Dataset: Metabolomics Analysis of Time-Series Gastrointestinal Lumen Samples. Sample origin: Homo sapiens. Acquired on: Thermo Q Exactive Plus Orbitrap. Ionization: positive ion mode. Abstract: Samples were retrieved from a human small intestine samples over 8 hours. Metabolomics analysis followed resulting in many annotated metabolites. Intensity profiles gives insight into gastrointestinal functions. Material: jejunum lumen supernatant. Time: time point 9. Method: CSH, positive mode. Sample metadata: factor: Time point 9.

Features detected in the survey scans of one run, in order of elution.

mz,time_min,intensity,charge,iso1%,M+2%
192.1464,5.53,1.6e5,-,-,-
576.5375,5.53,1.6e5,-,-,-
744.5956,5.53,1.4e5,-,-,-
385.3806,5.53,1.3e5,-,-,-
423.4003,5.53,1.3e5,-,-,-
745.5971,5.53,1.2e5,-,-,-
312.2548,5.53,1.1e5,-,-,-
359.3283,5.54,2.5e5,-,-,-
241.1745,5.54,2.3e5,-,-,-
144.8851,5.54,2.1e5,-,-,-
258.0987,5.54,2.0e5,-,-,-
183.1944,5.54,1.2e5,-,-,-
236.1686,5.55,6.9e5,-,-,-
214.1476,5.55,6.7e5,-,-,-
660.5598,5.55,5.4e5,1,53,-
863.5039,5.55,4.9e5,-,-,-
475.4164,5.55,4.6e5,-,-,-
438.3503,5.55,3.4e5,-,-,-
480.3974,5.55,3.0e5,-,-,-
350.2556,5.55,2.6e5,-,-,-
187.0583,5.55,2.1e5,-,-,-
857.4868,5.55,1.7e5,-,-,-
200.1927,5.55,1.6e5,-,-,-
419.3538,5.55,1.6e5,-,-,-
145.1324,5.55,1.5e5,-,-,-
481.2941,5.55,1.4e5,-,-,-
562.5221,5.55,1.4e5,-,-,-
192.3922,5.55,1.2e5,-,-,-
393.2919,5.56,4.6e5,-,-,-
637.4828,5.56,2.4e5,-,-,-
224.2016,5.56,2.3e5,-,-,-
797.5225,5.56,2.0e5,-,-,-
1511.1325,5.56,1.6e5,1,33,-
638.4867,5.56,1.6e5,-,-,-
144.1752,5.56,1.5e5,-,-,-
159.0273,5.56,1.4e5,-,-,-
228.1971,5.56,1.1e5,-,-,-
140.9980,5.56,1.0e5,-,-,-
301.1957,5.56,2.1e5,-,-,-
416.3750,5.56,1.6e5,-,-,-
1264.9003,5.57,2.2e5,-,-,-
1278.9175,5.58,2.2e5,1,82,-
291.2442,5.58,1.0e5,-,-,-
1221.8368,5.59,2.9e5,-,-,-
931.4911,5.59,1.9e5,-,-,-
190.1489,5.59,1.5e5,-,-,-
214.1062,5.59,4.4e5,-,-,-
1215.7540,5.59,4.3e5,1,68,34
190.1436,5.59,2.6e5,-,-,-
818.6413,5.59,2.0e5,-,-,-
213.2287,5.59,1.8e5,-,-,-
214.9580,5.59,1.8e5,-,-,-
513.3727,5.59,1.7e5,-,-,-
1235.8468,5.59,1.3e5,1,95,-
783.0719,5.59,1.2e5,-,-,-
190.3947,5.59,1.2e5,-,-,-
497.3983,5.60,2.9e5,1,31,-
225.1970,5.60,1.6e5,-,-,-
214.0639,5.61,1.6e5,-,-,-
840.5299,5.61,1.5e5,-,-,-
214.0344,5.62,6.7e5,-,-,-
850.5584,5.62,6.3e5,1,37,-
435.3235,5.62,6.1e5,1,34,-
449.3394,5.62,2.4e5,-,-,-
214.1145,5.62,1.8e5,-,-,-
798.5445,5.62,1.2e5,-,-,-
196.1600,5.63,1.6e5,-,-,-
918.5458,5.63,1.5e5,-,-,-
214.1062,5.65,4.5e5,-,-,-
214.0714,5.65,2.8e5,-,-,-
561.5282,5.66,1.8e5,1,49,-
566.4829,5.66,6.9e5,1,48,-
561.4516,5.66,2.5e5,1,36,-
810.6045,5.66,1.8e5,1,44,-
522.5997,5.67,2.7e5,-,-,-
632.5281,5.67,2.3e5,1,55,-
167.1550,5.67,1.4e5,-,-,-
582.4569,5.67,1.3e5,-,-,-
585.4517,5.69,1.5e5,-,-,-
130.1617,5.69,1.2e5,-,-,-
523.6032,5.69,1.1e5,-,-,-
383.3649,5.69,1.0e5,-,-,-
563.4699,5.70,2.6e5,1,49,-
608.5277,5.70,1.7e5,1,52,-
214.0314,5.71,6.6e5,-,-,-
196.1809,5.71,1.7e5,-,-,-
625.6271,5.71,1.5e5,1,61,-
639.6428,5.71,1.3e5,-,-,-
950.7820,5.72,1.2e5,1,71,-
520.5111,5.72,6.0e5,1,39,-
787.6079,5.72,5.6e5,-,-,-
142.0044,5.72,4.1e5,-,-,-
533.4788,5.72,2.4e5,1,19,-
198.1787,5.72,2.1e5,-,-,-
576.4778,5.72,1.3e5,-,-,-
534.8748,5.74,1.4e5,-,-,-
788.6106,5.75,1.6e5,-,-,-
214.1165,5.75,1.6e5,-,-,-
748.5879,5.75,1.4e5,-,-,-
214.1505,5.76,4.9e5,-,-,-
214.0672,5.76,2.0e5,-,-,-
196.1622,5.76,1.6e5,-,-,-
808.5858,5.76,1.4e5,-,-,-
214.0610,5.76,1.1e5,-,-,-
139.1236,5.76,6.1e5,1,13,-
436.3293,5.78,1.6e5,-,-,-
800.6638,5.78,1.5e5,1,50,-
158.1911,5.78,1.4e5,-,-,-
237.0774,5.78,1.0e5,-,-,-
196.1804,5.79,1.5e5,-,-,-
288.9233,5.79,5.4e5,-,-,-
198.1967,5.79,1.5e5,-,-,-
142.1597,5.79,1.1e5,-,-,-
722.5956,5.80,2.7e5,1,45,-
691.5143,5.81,1.4e5,1,59,-
158.0353,5.81,1.3e5,-,-,-
215.1059,5.81,1.3e5,-,-,-
158.9648,5.82,2.7e5,-,-,-
216.9236,5.82,5.2e5,-,-,-
415.2742,5.82,2.4e5,-,-,-
422.3282,5.82,1.2e5,-,-,-
186.2225,5.82,1.2e5,-,-,-
448.3519,5.82,1.1e5,-,-,-
283.2758,5.83,2.2e5,-,-,-
217.1057,5.83,2.0e5,-,-,-
745.6245,5.83,1.4e5,-,-,-
422.8835,5.83,1.3e5,-,-,-
498.9031,5.83,1.1e5,-,-,-
239.1497,5.83,1.0e5,-,-,-
424.8985,5.84,1.8e5,-,-,-
225.2102,5.85,2.3e5,-,-,-
214.1130,5.85,1.8e5,-,-,-
198.1967,5.85,1.3e5,-,-,-
196.2201,5.85,1.1e5,-,-,-
214.1481,5.85,6.7e5,1,14,-
228.1057,5.85,2.7e5,-,-,-
977.6194,5.85,1.7e5,1,93,-
211.1945,5.85,1.4e5,-,-,-
658.5432,5.85,1.4e5,-,-,-
697.4382,5.85,1.4e5,-,-,-
675.4563,5.86,4.0e5,1,41,-
603.3142,5.86,2.9e5,1,42,12
748.5453,5.86,1.3e5,-,-,-
936.7530,5.86,1.3e5,1,83,-
416.3750,5.86,1.2e5,-,-,-
574.5194,5.86,1.2e5,-,-,-
547.3478,5.87,4.0e5,1,43,-
941.7092,5.87,2.5e5,-,-,-
679.4726,5.87,1.0e5,-,-,-
663.4988,5.88,3.9e5,1,55,-
608.5272,5.88,2.4e5,1,45,-
278.8945,5.88,1.7e5,-,-,-
362.9278,5.89,5.8e5,-,-,-
220.9352,5.89,2.4e5,-,-,-
239.2258,5.89,1.7e5,-,-,-
180.1027,5.89,1.4e5,-,-,-
629.4566,5.89,1.0e5,-,-,-
354.8961,5.89,1.0e5,-,-,-
139.1235,5.89,7.0e5,-,-,-
613.4830,5.89,5.8e5,1,34,-
430.9155,5.89,5.5e5,-,-,-
130.1617,5.89,1.4e5,-,-,-
214.0713,5.90,3.2e5,-,-,-
218.9207,5.90,1.8e5,-,-,-
593.4566,5.90,1.8e5,-,-,-
969.7402,5.90,1.3e5,-,-,-
196.2212,5.90,1.0e5,-,-,-
942.7116,5.91,1.1e5,-,-,-
964.7851,5.91,1.0e5,-,-,-
588.5014,5.92,1.9e5,1,42,-
196.1622,5.92,1.5e5,-,-,-
197.1683,5.92,1.1e5,-,-,-
209.2021,5.92,1.0e5,-,-,-
356.9109,5.92,2.7e5,-,-,-
774.6039,5.92,2.1e5,-,-,-
617.5377,5.92,1.3e5,-,-,-
668.6211,5.92,1.2e5,-,-,-
159.0272,5.92,1.0e5,-,-,-
196.1810,5.93,1.7e5,-,-,-
460.2708,5.93,1.1e5,-,-,-
214.0748,5.94,5.4e5,-,-,-
560.4733,5.94,4.7e5,1,47,-
252.0468,5.94,1.7e5,-,-,-
553.3708,5.94,1.4e5,-,-,-
284.9114,5.94,1.1e5,-,-,-
214.0618,5.94,1.1e5,-,-,-
139.1235,5.95,6.3e5,-,-,-
812.6206,5.95,6.2e5,1,59,19
532.4415,5.95,6.2e5,1,31,-
125.1079,5.95,4.0e5,-,-,-
582.5960,5.95,3.0e5,1,45,-
352.8991,5.95,2.6e5,-,-,-
430.2453,5.95,2.2e5,-,-,-
616.5343,5.95,2.0e5,-,-,-
515.4147,5.95,1.9e5,-,-,-
336.2523,5.95,1.7e5,-,-,-
398.8993,5.95,1.4e5,-,-,-
232.1151,5.95,1.1e5,-,-,-
562.5196,5.95,4.7e5,1,34,-
559.5197,5.95,3.7e5,1,44,-
